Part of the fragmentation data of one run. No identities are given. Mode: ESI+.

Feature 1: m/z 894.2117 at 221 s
# above 50% of base peak
552.0958,714.1500,892.1938,894.2158
# 10-50%
390.0425,408.0554,550.0860,553.0964,715.1583,876.1953

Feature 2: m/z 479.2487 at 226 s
# above 50% of base peak
180.1015
# 10-50%
126.0891,130.0876,181.1075,182.1151,193.0990,233.1236,292.1161,308.1707,313.1853

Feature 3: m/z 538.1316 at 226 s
# above 50% of base peak
374.0647,392.0742,538.1346
# 10-50%
348.0860,375.0665,393.0801,536.4348
# below 10%
143.0820,349.0890,517.3593

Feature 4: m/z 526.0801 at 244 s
# above 50% of base peak
348.0863,390.0437
# 10-50%
349.0903,374.0666,391.0490,408.0539,526.0806
# below 10%
375.0674,465.0904,481.2500

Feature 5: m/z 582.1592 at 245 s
# above 50% of base peak
374.0639,582.1594
# 10-50%
348.0857,392.0735,536.1199,537.1237
# below 10%
180.0999,349.0904,393.0828,580.3497

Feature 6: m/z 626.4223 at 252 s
# above 50% of base peak
623.0312
# 10-50%
541.0071,624.0314
# below 10%
374.0580,456.9879,478.0007,478.9902,542.0076,560.0269,626.4257

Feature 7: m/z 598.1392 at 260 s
# above 50% of base peak
390.0435
# 10-50%
348.0866,374.0665,391.0461,408.0541,598.1373
# below 10%
375.0649,392.0440,552.0953,553.0961

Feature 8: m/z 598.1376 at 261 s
# above 50% of base peak
390.0432
# 10-50%
348.0861,391.0454,598.1381
# below 10%
349.0918,374.0658,392.0416,408.0481,409.0484,552.0938

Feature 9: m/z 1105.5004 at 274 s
# above 50% of base peak
169.0738,902.3869
# 10-50%
744.3047,903.3772,928.4036,930.3748,946.4062,947.4166,974.4117,1105.4911

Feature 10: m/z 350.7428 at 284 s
# above 50% of base peak
348.0863
# 10-50%
302.0824,304.0971,329.0685,330.0753,349.0893
# below 10%
275.0721,287.0684,288.0714,320.0740

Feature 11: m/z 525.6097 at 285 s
# above 50% of base peak
348.0871,352.0691
# 10-50%
287.0682,304.0958,330.0767,353.0716,486.3770,504.3905,522.3950,525.6078

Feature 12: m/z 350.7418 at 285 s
# above 50% of base peak
348.0857
# 10-50%
287.0698,302.0826,304.0988,330.0753,349.0900
# below 10%
258.0699,275.0737,329.0666,338.0756

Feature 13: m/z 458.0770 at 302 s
# above 50% of base peak
364.0595,390.0419
# 10-50%
119.0851,145.0992,173.1275,175.1492,187.1466,391.0513,392.0443,456.3456

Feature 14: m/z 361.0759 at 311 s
# above 50% of base peak
348.0862
# 10-50%
349.0882
# below 10%
286.0840,302.0809,304.0971,328.0589,330.0777,350.0894,361.0742

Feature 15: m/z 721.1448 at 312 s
# above 50% of base peak
374.0645,721.1426
# 10-50%
348.0865,409.1642
# below 10%
199.1090,201.1196,295.1400,356.2580,375.0697,560.7800

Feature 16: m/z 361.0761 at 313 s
# above 50% of base peak
348.0862
# 10-50%
349.0887
# below 10%
302.0809,304.0968,328.0616,330.0746,350.0909,361.0754

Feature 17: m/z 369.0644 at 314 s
# above 50% of base peak
348.0872
# 10-50%
349.0894
# below 10%
286.0857,287.0720,302.0819,304.0926,344.0352,346.0523,350.0920,352.0676

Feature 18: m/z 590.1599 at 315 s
# above 50% of base peak
531.1467,590.1595
# 10-50%
532.1503
# below 10%
358.0671,359.0716,390.0409,472.1305,529.1495,533.1495,588.1645

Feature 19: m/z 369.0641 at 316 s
# above 50% of base peak
348.0865
# 10-50%
349.0901
# below 10%
110.0766,159.0725,185.0722,302.0749,304.0894,344.0508,346.0573,350.0923

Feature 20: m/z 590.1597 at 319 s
# above 50% of base peak
590.1617
# 10-50%
531.1507,532.1511
# below 10%
114.0538,421.2997,472.1328,517.1312,529.1515,533.1540,588.1615

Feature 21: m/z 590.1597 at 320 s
# above 50% of base peak
590.1600
# 10-50%
531.1470,532.1507
# below 10%
311.1352,472.1330,473.1369,511.2766,529.1465,533.1516,588.1635

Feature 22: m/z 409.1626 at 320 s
# above 50% of base peak
409.1638
# 10-50%
105.0685
# below 10%
126.0597,133.0985,147.1176,175.1524,187.1494,215.1806,251.1792,355.2628

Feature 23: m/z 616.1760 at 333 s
# above 50% of base peak
616.1753
# 10-50%
557.1639,558.1652
# below 10%
498.1475,499.1533,543.1479,555.1666,556.1684,559.1674,614.1796

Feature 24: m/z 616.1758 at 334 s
# above 50% of base peak
616.1756
# 10-50%
557.1634,558.1667
# below 10%
498.1499,499.1516,555.1650,556.1722,559.1694,614.1803

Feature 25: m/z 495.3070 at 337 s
# above 50% of base peak
495.3069
# 10-50%
175.1411,449.2453
# below 10%
152.0545,185.1355,212.1452,216.1072,255.2060,367.1702,431.2534

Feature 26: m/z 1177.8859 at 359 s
# above 50% of base peak
357.2791
# 10-50%
358.2831,375.2894
# below 10%
339.2686,359.2852,376.2925,785.5905,786.5969

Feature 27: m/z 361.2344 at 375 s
# above 50% of base peak
316.2980
# 10-50%
135.0786,148.0765,180.0988,317.3025,359.2017
# below 10%
148.1151,190.0114,334.3063,345.2952

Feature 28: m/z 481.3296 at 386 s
# above 50% of base peak
481.3273
# 10-50%
479.3338
# below 10%
104.1344,125.0019,149.0941,165.0607,167.0722,182.0836,184.0724,478.3301

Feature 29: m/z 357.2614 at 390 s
# above 50% of base peak
357.2587
# 10-50%
105.0351,203.1446
# below 10%
105.0712,131.0504,165.1054,190.0770,204.1259,288.1393,310.3130

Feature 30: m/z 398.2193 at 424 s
# above 50% of base peak
174.9900,185.0101,189.0051,337.1808,355.1928
# 10-50%
170.9955,199.0284,203.0210,215.0571,335.1671

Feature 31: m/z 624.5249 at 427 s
# above 50% of base peak
622.0286
# 10-50%
540.0043
# below 10%
323.2552,393.9677,415.9745,455.9857,475.9933,477.9883,558.0144

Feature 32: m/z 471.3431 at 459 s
# above 50% of base peak
471.3426
# 10-50%
321.2751
# below 10%
109.1021,135.1183,167.0171,203.1766,322.2723,328.2327,340.1925,457.2753

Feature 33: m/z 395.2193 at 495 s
# above 50% of base peak
174.9894,189.0053
# 10-50%
130.9997,148.9621,158.9945,170.9947,173.0103,177.0051,190.9990,199.0270

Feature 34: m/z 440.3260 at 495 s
# above 50% of base peak
440.3262
# 10-50%
138.0626,158.0352,187.0050,305.2823
# below 10%
105.0725,159.9708,171.0063,171.1084,253.0810

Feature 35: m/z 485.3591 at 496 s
# above 50% of base peak
485.3625
# 10-50%
93.0610,187.0369,255.2256
# below 10%
147.1187,219.1702,256.2631,328.8271,470.2929,479.2131

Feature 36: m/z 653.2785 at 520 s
# above 50% of base peak
541.1561,597.2170,653.2844
# 10-50%
99.0284,147.1174,329.0995,352.9999,409.0633,542.1595,598.2162

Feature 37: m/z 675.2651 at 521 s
# above 50% of base peak
407.1440,675.2674
# below 10%
133.9787,323.1424,324.2048,353.2598,408.1503,526.2607,614.6717,655.2942

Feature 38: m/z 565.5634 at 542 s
# above 50% of base peak
282.2787,310.3123
# 10-50%
283.2930,299.3047,309.3212,327.3406
# below 10%
196.1232,281.3052,282.0332,311.3055

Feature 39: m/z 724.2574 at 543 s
# above 50% of base peak
683.2324
# 10-50%
101.0703,684.2354,685.2327,686.2306
# below 10%
433.1234,627.1716,667.2017,677.2261,679.2245

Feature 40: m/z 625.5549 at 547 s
# above 50% of base peak
622.0280,623.0312
# 10-50%
540.0056,624.0327
# below 10%
115.0863,455.9887,475.9932,477.9883,541.0078,558.0120

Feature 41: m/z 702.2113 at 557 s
# above 50% of base peak
299.0620,355.0700
# 10-50%
223.0626,225.0426,285.0076,341.0157,356.0679,357.0674,359.0258,429.0851

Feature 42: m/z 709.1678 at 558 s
# above 50% of base peak
707.1705,709.1671
# 10-50%
358.0724,361.0240
# below 10%
118.0823,292.2010,355.0689,357.0681,382.9493,560.6477

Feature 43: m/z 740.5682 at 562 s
# above 50% of base peak
740.5651
# below 10%
162.9032,174.0580,222.8709,238.2485,282.0900,412.1786,442.8188,474.1367,492.1526

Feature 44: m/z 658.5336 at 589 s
# above 50% of base peak
237.2199,294.2440
# 10-50%
145.0613,163.0682,266.2469,308.2596,312.2524,381.2738,382.2789,399.2837

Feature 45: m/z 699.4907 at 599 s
# above 50% of base peak
699.4914
# 10-50%
427.2582,457.2625,669.4800,670.4825
# below 10%
120.0236,280.2586,287.1924,554.4618,578.5084

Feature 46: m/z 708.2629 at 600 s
# above 50% of base peak
667.2382,669.2344
# 10-50%
651.2047,668.2400,670.2377
# below 10%
578.5144,667.7317,671.2105,685.2468,686.2551

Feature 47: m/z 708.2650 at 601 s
# above 50% of base peak
667.2350
# 10-50%
651.2101,668.2380,669.2344,670.2392
# below 10%
653.2054,667.7453,668.7478,685.2466,687.2543

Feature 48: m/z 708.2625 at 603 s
# above 50% of base peak
667.2339,669.2342
# 10-50%
433.1234,578.5168,579.5162,651.2007,668.2427,670.2199,671.2219
# below 10%
387.1965

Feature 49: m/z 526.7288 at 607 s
# above 50% of base peak
264.2680
# 10-50%
190.8991,265.2723,523.6041
# below 10%
168.9689,173.1512,252.2705,266.2731,282.2834,324.8090

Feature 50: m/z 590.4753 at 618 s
# above 50% of base peak
590.4750
# 10-50%
348.2487
# below 10%
133.1099,172.0376,185.0326,188.0312,194.0001,197.1203,323.9485,587.5392

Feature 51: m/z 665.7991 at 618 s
# above 50% of base peak
389.2458,447.2924,505.3351,563.3732,621.4177
# 10-50%
175.1318,467.3060,496.3360,564.3777,622.4255

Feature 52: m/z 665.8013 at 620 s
# above 50% of base peak
331.2093,389.2496,447.2903,505.3349,563.3771
# 10-50%
117.0905,351.2258,409.2713,409.7756,621.4174

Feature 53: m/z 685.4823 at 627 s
# above 50% of base peak
117.0922,389.2521,409.2692,447.2903,467.3046,505.3345,563.3831,621.4189,679.4619
# 10-50%
496.3237

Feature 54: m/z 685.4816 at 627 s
# above 50% of base peak
389.2544,447.2910,505.3331,563.3774,621.4182,679.4610,680.4555
# 10-50%
331.2079,409.2668,467.3048

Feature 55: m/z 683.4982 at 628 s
# above 50% of base peak
389.2491,409.2729,447.2934,505.3357,563.3754,621.4202,679.4594
# 10-50%
175.1331,438.2863,680.4601

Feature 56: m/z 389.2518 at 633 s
# above 50% of base peak
389.2477
# 10-50%
287.1395,387.2105,387.2376,387.2782
# below 10%
140.0862,162.0532,178.8982,256.0529,304.0806

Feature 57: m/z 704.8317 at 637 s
# above 50% of base peak
389.2498,447.2903,563.3765,621.4235,679.4579
# 10-50%
117.0916,467.3078,505.3380,525.3487,680.4516

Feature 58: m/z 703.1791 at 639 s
# above 50% of base peak
233.1740,389.2491,447.2907,467.3121,505.3329,563.3746,621.4157,622.4207,679.4624
# 10-50%
438.2867

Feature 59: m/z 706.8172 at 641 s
# above 50% of base peak
706.8163
# 10-50%
409.2703,438.2858,447.2936,467.3074,467.8069,505.3348,525.3495,621.4208,679.4586

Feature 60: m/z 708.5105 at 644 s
# above 50% of base peak
495.2661,551.3279,607.3917,706.1469,706.4822,706.8178
# 10-50%
552.3300,608.3960,663.4526,664.4570

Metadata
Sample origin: Mus musculus
Mass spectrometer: impact
Study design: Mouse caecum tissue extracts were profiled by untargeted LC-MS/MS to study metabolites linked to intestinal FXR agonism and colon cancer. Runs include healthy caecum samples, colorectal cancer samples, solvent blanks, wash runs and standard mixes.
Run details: method: C18 RP-UHPLC, Bruker Maxis Impact, positive ESI; extract: methanol-water (1:1); health: healthy; material: caecum tissue
Title: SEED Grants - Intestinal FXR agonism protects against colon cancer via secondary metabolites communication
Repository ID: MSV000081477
